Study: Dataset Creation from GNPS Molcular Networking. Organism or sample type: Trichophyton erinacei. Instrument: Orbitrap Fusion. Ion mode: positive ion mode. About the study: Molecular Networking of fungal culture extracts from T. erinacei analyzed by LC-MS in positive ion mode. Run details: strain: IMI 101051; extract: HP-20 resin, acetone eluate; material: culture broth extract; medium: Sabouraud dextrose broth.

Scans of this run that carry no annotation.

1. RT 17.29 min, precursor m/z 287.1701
269.213 (100)  259.071 (95)  258.089 (45)  260.077 (35)  244.143 (23)  227.173 (21)  245.222 (18)  229.066 (18)  240.997 (17)  213.178 (16)  242.075 (15)  227.948 (14)  133.155 (14)  257.200 (14)  255.039 (14)  268.078 (10)  240.139 (10)  231.176 (9)  213.933 (9)  199.098 (9)  230.021 (9)  149.039 (8)  158.965 (8)  271.045 (7)  94.945 (7)  188.033 (7)  165.065 (6)  219.097 (6)  205.234 (6)  175.110 (6)  138.127 (6)  162.187 (6)  246.084 (6)  285.096 (6)  203.140 (5)  271.901 (5)

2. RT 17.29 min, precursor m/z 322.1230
278.112 (100)  276.168 (41)  277.101 (30)  303.156 (20)  294.065 (16)  207.952 (16)  304.039 (15)  293.171 (13)  263.186 (13)  295.001 (11)  249.184 (10)  178.045 (9)  265.954 (9)  219.192 (9)  267.240 (8)  319.034 (8)  239.080 (7)  207.130 (7)  278.841 (7)  237.236 (7)  226.180 (6)  209.176 (6)  218.063 (6)  161.933 (6)  316.229 (5)  232.127 (5)  189.148 (5)  274.941 (4)  238.177 (4)  225.102 (4)  191.011 (4)

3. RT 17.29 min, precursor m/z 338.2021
290.178 (100)  320.143 (75)  309.214 (34)  319.159 (31)  321.120 (30)  291.199 (23)  224.205 (23)  266.146 (23)  278.060 (21)  308.174 (19)  226.133 (18)  292.140 (18)  112.970 (14)  281.216 (14)  250.192 (13)  218.080 (12)  294.195 (12)  310.283 (11)  190.118 (11)  238.065 (11)  279.080 (10)  252.015 (10)  191.196 (9)  295.083 (9)  187.975 (7)  269.124 (7)  293.154 (6)  228.156 (6)  206.002 (5)  251.112 (5)  236.262 (4)  253.042 (4)  172.093 (4)  324.191 (4)  280.078 (4)  194.058 (4)

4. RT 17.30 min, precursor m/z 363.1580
261.047 (100)  335.161 (74)  345.180 (63)  318.034 (51)  233.016 (47)  317.082 (38)  336.229 (37)  334.249 (36)  289.136 (32)  344.207 (30)  261.983 (28)  316.160 (25)  346.159 (20)  319.157 (14)  218.127 (14)  234.105 (14)  249.110 (14)  320.143 (13)  353.029 (12)  291.143 (12)  321.104 (11)  307.142 (10)  315.138 (10)  251.185 (7)  305.041 (7)  266.137 (7)  308.091 (7)  275.214 (6)  269.050 (6)  284.243 (6)  267.039 (6)  354.019 (6)  133.132 (5)  274.091 (5)  326.198 (5)  248.135 (5)

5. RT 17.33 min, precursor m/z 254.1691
198.151 (100)  236.213 (43)  226.138 (37)  168.087 (27)  194.095 (26)  212.114 (24)  170.122 (21)  186.080 (18)  199.146 (15)  156.112 (11)  237.151 (10)  227.147 (8)  184.138 (7)  224.173 (7)  211.156 (7)  169.080 (6)  195.100 (5)  213.088 (5)  180.062 (4)  225.283 (4)  171.095 (4)  210.165 (3)  157.088 (3)  187.114 (3)  182.080 (3)  193.234 (3)  185.123 (2)

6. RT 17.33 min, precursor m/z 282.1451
226.053 (100)  236.167 (92)  254.128 (77)  255.098 (42)  239.071 (41)  180.189 (41)  168.075 (35)  237.129 (33)  227.062 (27)  182.129 (27)  167.219 (24)  235.110 (23)  265.220 (19)  253.186 (18)  263.144 (15)  240.094 (13)  264.146 (10)  181.139 (9)  223.092 (9)  211.135 (9)  169.024 (9)  225.081 (7)  201.206 (6)  195.072 (6)  222.080 (5)  237.975 (5)  247.245 (5)  169.963 (5)  185.096 (5)  184.042 (4)  192.166 (4)  149.073 (4)  173.082 (3)  210.140 (3)  137.945 (3)  194.010 (3)

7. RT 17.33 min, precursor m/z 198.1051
170.125 (100)  180.079 (34)  171.073 (18)  181.081 (15)  155.102 (9)  156.029 (9)  152.995 (7)  169.114 (6)  183.102 (2)  191.050 (2)  141.120 (2)

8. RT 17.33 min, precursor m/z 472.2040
454.171 (100)  444.188 (87)  445.179 (33)  455.198 (29)  426.183 (18)  453.334 (13)  427.162 (8)  324.178 (7)  443.309 (5)  398.172 (5)  325.183 (5)  326.109 (4)  328.154 (4)  218.155 (2)  435.453 (2)  338.157 (2)

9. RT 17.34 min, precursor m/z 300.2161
283.138 (100)  229.127 (86)  215.092 (73)  217.118 (40)  183.125 (28)  239.257 (25)  171.080 (17)  284.099 (17)  229.998 (15)  203.041 (10)  215.969 (9)  156.062 (8)  218.016 (7)  159.024 (5)  256.262 (5)  254.247 (4)  169.132 (4)  242.060 (4)  184.084 (4)  145.023 (4)  227.060 (3)  240.177 (3)  227.893 (3)  257.095 (3)  270.949 (3)  130.001 (3)  185.070 (2)  226.225 (2)  272.183 (2)  202.155 (2)  252.871 (2)

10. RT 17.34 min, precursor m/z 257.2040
201.154 (100)  86.105 (87)  226.172 (10)  201.842 (6)  239.045 (6)  229.076 (5)  211.165 (5)  240.189 (4)  230.064 (4)  228.152 (3)

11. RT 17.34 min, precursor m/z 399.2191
381.209 (100)  371.173 (47)  255.171 (35)  353.216 (29)  211.081 (24)  382.161 (23)  372.120 (21)  267.121 (15)  354.126 (12)  325.200 (12)  253.132 (11)  335.045 (8)  355.173 (7)  193.186 (7)  212.169 (7)  285.170 (6)  227.175 (6)  197.067 (6)  209.071 (6)  351.111 (5)  252.153 (5)  145.021 (5)  357.132 (4)  256.178 (4)  343.171 (4)  370.218 (4)  269.294 (4)  336.282 (4)  311.310 (4)  254.065 (3)  239.279 (3)  286.099 (3)  316.080 (3)  271.146 (3)  340.110 (3)  226.280 (3)

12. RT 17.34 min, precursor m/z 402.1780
383.250 (100)  374.220 (78)  373.155 (77)  384.197 (54)  356.182 (38)  355.143 (32)  357.153 (22)  385.076 (21)  375.082 (19)  257.172 (19)  358.198 (16)  232.281 (16)  288.122 (14)  345.161 (12)  242.065 (12)  239.153 (10)  302.114 (10)  229.977 (9)  372.272 (9)  307.147 (8)  341.297 (8)  271.096 (8)  255.076 (7)  359.241 (7)  328.195 (7)  272.052 (6)  289.289 (6)  207.979 (6)  332.212 (6)  285.184 (6)  283.686 (6)  346.074 (6)  319.382 (6)  261.256 (6)  353.367 (5)  188.068 (5)
